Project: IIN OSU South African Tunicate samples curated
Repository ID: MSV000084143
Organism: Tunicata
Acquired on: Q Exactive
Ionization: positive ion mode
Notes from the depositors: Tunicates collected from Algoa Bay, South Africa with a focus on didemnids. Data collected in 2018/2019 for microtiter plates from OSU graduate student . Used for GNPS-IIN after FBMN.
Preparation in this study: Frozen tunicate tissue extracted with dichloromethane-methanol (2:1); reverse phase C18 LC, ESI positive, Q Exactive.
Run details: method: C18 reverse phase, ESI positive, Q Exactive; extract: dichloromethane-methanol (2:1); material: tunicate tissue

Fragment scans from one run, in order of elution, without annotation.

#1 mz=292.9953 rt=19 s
     Ion m/z    Rel. Int.
-------------------------
    101.0031            3
    136.9666            4
    154.9778           66
    172.9884           73
    214.9811          100
    232.9917           89
    256.0077            3

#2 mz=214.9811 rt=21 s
     Ion m/z    Rel. Int.
-------------------------
    101.0031           17
    136.9669            3
    137.0457           25
    139.9543            4
    154.9777           85
    157.9652            3
    172.9884          100
    214.9810           18

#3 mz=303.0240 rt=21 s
     Ion m/z    Rel. Int.
-------------------------
    137.0117           11
    146.9959            8
    155.0222            5
    165.0066          100
    183.0171           18
    225.0100           61

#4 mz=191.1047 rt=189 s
     Ion m/z    Rel. Int.
-------------------------
     81.9560            4
    105.9629            7
    135.0633           15
    140.0294           10
    150.0145            4
    162.0545            7
    163.0586           38
    167.9773            5
    168.0245           17
    191.1042          100

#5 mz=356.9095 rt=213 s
     Ion m/z    Rel. Int.
-------------------------
     90.9766          100
    158.9635            4
    220.9344           80
    288.9217           33

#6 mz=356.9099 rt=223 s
     Ion m/z    Rel. Int.
-------------------------
     90.9766          100
    158.9642            4
    220.9344           71
    288.8904            2
    288.9219           31

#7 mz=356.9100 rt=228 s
     Ion m/z    Rel. Int.
-------------------------
     90.9766          100
    158.9640            4
    220.9345           69
    288.9219           32

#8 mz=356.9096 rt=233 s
     Ion m/z    Rel. Int.
-------------------------
     90.9766          100
    158.9640            4
    220.9345           76
    288.9218           31

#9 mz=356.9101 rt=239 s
     Ion m/z    Rel. Int.
-------------------------
     90.9767          100
    158.9639            6
    220.9346           71
    288.9215           35

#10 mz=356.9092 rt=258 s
     Ion m/z    Rel. Int.
-------------------------
     90.9766          100
    220.9346           70
    288.9217           32

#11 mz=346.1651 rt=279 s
     Ion m/z    Rel. Int.
-------------------------
     87.9772           29
     90.9765           31
    140.1430            8
    149.0598          100
    173.9882           12
    236.9060            8
    267.9208            6

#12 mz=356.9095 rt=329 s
     Ion m/z    Rel. Int.
-------------------------
     90.9766          100
    158.9638            4
    220.9347           81
    288.9220           34

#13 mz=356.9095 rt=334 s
     Ion m/z    Rel. Int.
-------------------------
     90.9767          100
    158.9639            5
    220.9346           80
    288.9218           30

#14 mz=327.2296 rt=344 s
     Ion m/z    Rel. Int.
-------------------------
     85.1013            3
    109.1012           23
    271.9932            1
    286.3105           42
    327.2291          100

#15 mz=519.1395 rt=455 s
     Ion m/z    Rel. Int.
-------------------------
     91.0574           26
     91.0628            4
    149.0451           16
    167.0556           33
    223.0645            3
    225.0427            8
    239.0950            4
    265.0208            3
    281.0519           11
    283.0301           10
    299.0619          100
    344.9760           22
    359.0278            7
    415.0361            7

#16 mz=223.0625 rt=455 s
     Ion m/z    Rel. Int.
-------------------------
    158.9728           25
    164.0822          100
    223.0636           64

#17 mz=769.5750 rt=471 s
     Ion m/z    Rel. Int.
-------------------------
     86.0962            1
    120.1469            1
    184.0734           11
    185.0769            2
    207.1710            1
    233.2728            1
    234.0786            1
    329.2427           12
    429.2758           10
    463.3207            5
    485.3005            1
    503.3098            2
    677.8460            1
    769.5745          100

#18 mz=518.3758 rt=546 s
     Ion m/z    Rel. Int.
-------------------------
    249.0677           13
    305.1299           36
    361.1928          100
    417.2550           55
    473.3180           61

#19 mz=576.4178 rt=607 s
     Ion m/z    Rel. Int.
-------------------------
    251.0461           43
    266.0256            4
    307.1093           64
    363.1721          100
    419.2341           52
    475.2964           44
    520.3572           17

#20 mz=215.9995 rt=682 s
     Ion m/z    Rel. Int.
-------------------------
     87.9770          100
     99.0666            2
    173.9886           60
    175.0975            2

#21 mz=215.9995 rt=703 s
     Ion m/z    Rel. Int.
-------------------------
     87.9771          100
    159.9184            2
    173.9886           69

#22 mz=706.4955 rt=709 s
     Ion m/z    Rel. Int.
-------------------------
    327.0783            9
    383.1404           30
    439.2033           50
    495.2657          100
    551.3280           54
    607.3908           58
    663.4538           41

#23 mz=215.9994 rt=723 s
     Ion m/z    Rel. Int.
-------------------------
     87.9770          100
    173.9887           68
    175.0973            3

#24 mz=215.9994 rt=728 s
     Ion m/z    Rel. Int.
-------------------------
     87.9770          100
    173.9886           68

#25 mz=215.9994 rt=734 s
     Ion m/z    Rel. Int.
-------------------------
     87.9770          100
    173.9885           67

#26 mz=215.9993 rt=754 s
     Ion m/z    Rel. Int.
-------------------------
     87.9770          100
    173.9886           70
    174.1037            2
    175.0977            3

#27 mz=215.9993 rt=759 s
     Ion m/z    Rel. Int.
-------------------------
     87.9771          100
    134.0719            2
    173.9886           63
    189.9190            2

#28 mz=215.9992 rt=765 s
     Ion m/z    Rel. Int.
-------------------------
     87.9770          100
    172.1685            2
    173.9885           64

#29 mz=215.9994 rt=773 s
     Ion m/z    Rel. Int.
-------------------------
     87.9770          100
    173.9885           70

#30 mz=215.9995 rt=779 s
     Ion m/z    Rel. Int.
-------------------------
     87.9770          100
    173.9886           63

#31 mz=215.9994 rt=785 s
     Ion m/z    Rel. Int.
-------------------------
     87.9770          100
    156.0307            2
    173.9885           61
    174.1025            3

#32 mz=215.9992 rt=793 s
     Ion m/z    Rel. Int.
-------------------------
     87.9770          100
    173.9886           60

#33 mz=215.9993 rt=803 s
     Ion m/z    Rel. Int.
-------------------------
     87.9770          100
    173.9885           62

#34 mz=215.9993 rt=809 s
     Ion m/z    Rel. Int.
-------------------------
     87.9770          100
    173.9885           65
    205.8034            2

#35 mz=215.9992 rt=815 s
     Ion m/z    Rel. Int.
-------------------------
     87.9770          100
    173.9884           62
